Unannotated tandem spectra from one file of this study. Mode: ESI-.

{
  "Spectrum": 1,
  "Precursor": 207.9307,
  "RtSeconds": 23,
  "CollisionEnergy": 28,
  "ions": [[103.9193, 27], [118.9921, 31], [162.9821, 100]]
}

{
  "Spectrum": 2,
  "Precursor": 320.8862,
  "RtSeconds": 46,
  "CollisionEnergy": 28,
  "ions": [[146.9604, 58], [174.9554, 100]]
}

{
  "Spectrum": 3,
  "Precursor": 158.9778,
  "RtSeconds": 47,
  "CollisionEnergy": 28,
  "ions": [[87.0077, 5], [102.9877, 43], [103.9192, 5], [103.9885, 5], [104.9854, 4], [114.9878, 3], [128.9671, 8], [130.9827, 100], [131.9838, 13], [132.9798, 6], [156.9623, 3], [158.9779, 4]]
}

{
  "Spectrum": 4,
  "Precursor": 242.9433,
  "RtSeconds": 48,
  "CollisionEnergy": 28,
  "ions": [[88.9871, 7], [99.9248, 4], [118.9653, 4], [146.9603, 60], [172.9397, 24], [174.9554, 100]]
}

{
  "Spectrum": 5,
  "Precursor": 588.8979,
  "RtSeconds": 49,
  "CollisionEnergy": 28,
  "ions": [[112.9847, 100], [248.9597, 24], [316.9472, 32]]
}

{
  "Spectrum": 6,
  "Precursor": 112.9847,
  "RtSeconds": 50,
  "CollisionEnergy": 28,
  "ions": [[68.9948, 100], [71.0129, 24], [79.9564, 15], [80.9641, 3], [95.9513, 4], [110.9748, 76], [112.9849, 5]]
}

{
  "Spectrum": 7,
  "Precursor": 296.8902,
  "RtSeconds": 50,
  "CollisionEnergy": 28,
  "ions": [[61.9874, 4], [92.9270, 100], [94.9241, 44], [102.9559, 62], [104.9529, 9], [119.9461, 11], [121.9433, 6], [160.9147, 7], [170.9436, 4], [228.9028, 9]]
}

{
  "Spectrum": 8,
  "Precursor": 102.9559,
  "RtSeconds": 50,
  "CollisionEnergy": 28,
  "ions": [[59.0130, 100], [74.9610, 55]]
}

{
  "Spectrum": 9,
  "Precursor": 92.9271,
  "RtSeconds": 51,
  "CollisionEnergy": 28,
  "ions": [[92.9270, 100]]
}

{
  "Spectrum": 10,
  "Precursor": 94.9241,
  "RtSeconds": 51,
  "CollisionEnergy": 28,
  "ions": [[79.9564, 3], [92.9271, 87], [94.9241, 100]]
}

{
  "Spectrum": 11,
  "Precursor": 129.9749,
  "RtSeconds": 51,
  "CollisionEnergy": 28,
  "ions": [[61.9874, 100], [103.0027, 9]]
}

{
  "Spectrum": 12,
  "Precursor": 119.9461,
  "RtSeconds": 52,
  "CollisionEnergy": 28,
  "ions": [[61.9874, 100], [119.9460, 3]]
}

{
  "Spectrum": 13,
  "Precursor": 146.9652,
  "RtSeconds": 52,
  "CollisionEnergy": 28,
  "ions": [[61.9874, 100]]
}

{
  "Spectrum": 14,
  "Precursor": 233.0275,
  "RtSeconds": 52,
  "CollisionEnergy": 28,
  "ions": [[61.9874, 3], [72.9921, 2], [105.0183, 100], [106.0216, 3], [173.0029, 3], [188.9710, 2], [233.0275, 9]]
}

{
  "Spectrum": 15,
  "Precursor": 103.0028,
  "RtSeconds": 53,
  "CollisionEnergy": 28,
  "ions": [[59.0129, 44], [72.9921, 100], [75.0078, 36], [103.0027, 4]]
}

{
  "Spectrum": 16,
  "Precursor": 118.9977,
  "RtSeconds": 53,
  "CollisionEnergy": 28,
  "ions": [[72.9922, 100], [75.0078, 26], [116.9276, 45]]
}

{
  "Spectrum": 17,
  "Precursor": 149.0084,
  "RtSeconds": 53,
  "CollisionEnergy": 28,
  "ions": [[61.9874, 47], [72.9922, 55], [80.9642, 47], [87.0077, 97], [89.0234, 21], [105.0127, 100], [106.9921, 43], [147.0233, 26], [149.0096, 55]]
}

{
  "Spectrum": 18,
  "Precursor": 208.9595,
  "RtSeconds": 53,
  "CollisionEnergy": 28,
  "ions": [[74.9610, 4], [85.0285, 11], [92.9270, 21], [94.9241, 7], [122.9748, 3], [124.9905, 3], [129.0184, 3], [141.9795, 5], [142.9874, 7], [151.0005, 100], [151.0256, 5], [152.0032, 6], [182.9800, 6], [208.9594, 10]]
}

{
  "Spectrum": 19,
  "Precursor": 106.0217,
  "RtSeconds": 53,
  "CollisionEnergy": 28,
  "ions": [[59.0130, 28], [72.9922, 100], [75.0078, 33], [106.0217, 6]]
}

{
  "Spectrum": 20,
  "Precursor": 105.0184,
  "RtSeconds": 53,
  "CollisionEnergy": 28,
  "ions": [[59.0129, 19], [72.9921, 64], [75.0078, 23], [105.0183, 100]]
}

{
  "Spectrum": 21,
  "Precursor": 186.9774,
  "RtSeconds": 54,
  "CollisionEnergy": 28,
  "ions": [[85.0285, 47], [129.0185, 100], [130.0218, 5]]
}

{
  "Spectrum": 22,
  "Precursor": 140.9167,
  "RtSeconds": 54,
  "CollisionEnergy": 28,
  "ions": [[122.9060, 100], [140.9166, 6]]
}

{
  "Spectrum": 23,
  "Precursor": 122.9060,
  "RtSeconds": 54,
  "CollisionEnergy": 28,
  "ions": [[79.9564, 5], [94.9798, 3], [122.9060, 100]]
}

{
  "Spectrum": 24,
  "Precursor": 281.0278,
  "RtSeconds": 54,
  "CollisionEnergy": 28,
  "ions": [[85.0285, 33], [94.9240, 3], [129.0184, 100], [130.0218, 5], [151.0005, 3], [281.0281, 5]]
}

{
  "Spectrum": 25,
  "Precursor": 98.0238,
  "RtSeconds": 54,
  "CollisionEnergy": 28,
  "ions": [[68.0132, 34], [71.0129, 28], [72.9921, 37], [78.9580, 30], [80.0131, 13], [96.0081, 15], [98.0237, 100]]
}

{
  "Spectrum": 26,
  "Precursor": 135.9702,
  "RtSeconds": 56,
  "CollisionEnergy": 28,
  "ions": [[75.0078, 67], [80.9643, 11], [87.0078, 12], [135.9702, 100]]
}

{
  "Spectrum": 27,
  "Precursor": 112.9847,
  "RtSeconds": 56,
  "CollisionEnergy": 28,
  "ions": [[68.9948, 100], [71.0128, 3], [112.9846, 5]]
}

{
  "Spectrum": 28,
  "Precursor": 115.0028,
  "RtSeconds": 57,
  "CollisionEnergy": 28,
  "ions": [[68.9948, 100], [69.9982, 3], [71.0129, 23], [96.0082, 2], [112.9847, 4], [115.0028, 3]]
}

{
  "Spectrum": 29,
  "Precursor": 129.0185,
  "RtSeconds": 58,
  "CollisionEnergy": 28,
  "ions": [[61.9874, 13], [85.0285, 100], [86.0318, 5], [129.0184, 10]]
}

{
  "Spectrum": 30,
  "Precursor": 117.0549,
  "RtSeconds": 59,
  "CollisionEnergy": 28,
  "ions": [[59.0129, 88], [65.0136, 32], [71.0129, 62], [71.0493, 37], [72.9922, 33], [73.0285, 100], [74.0238, 71], [89.0135, 53], [90.0088, 38], [99.9249, 41], [117.0548, 29]]
}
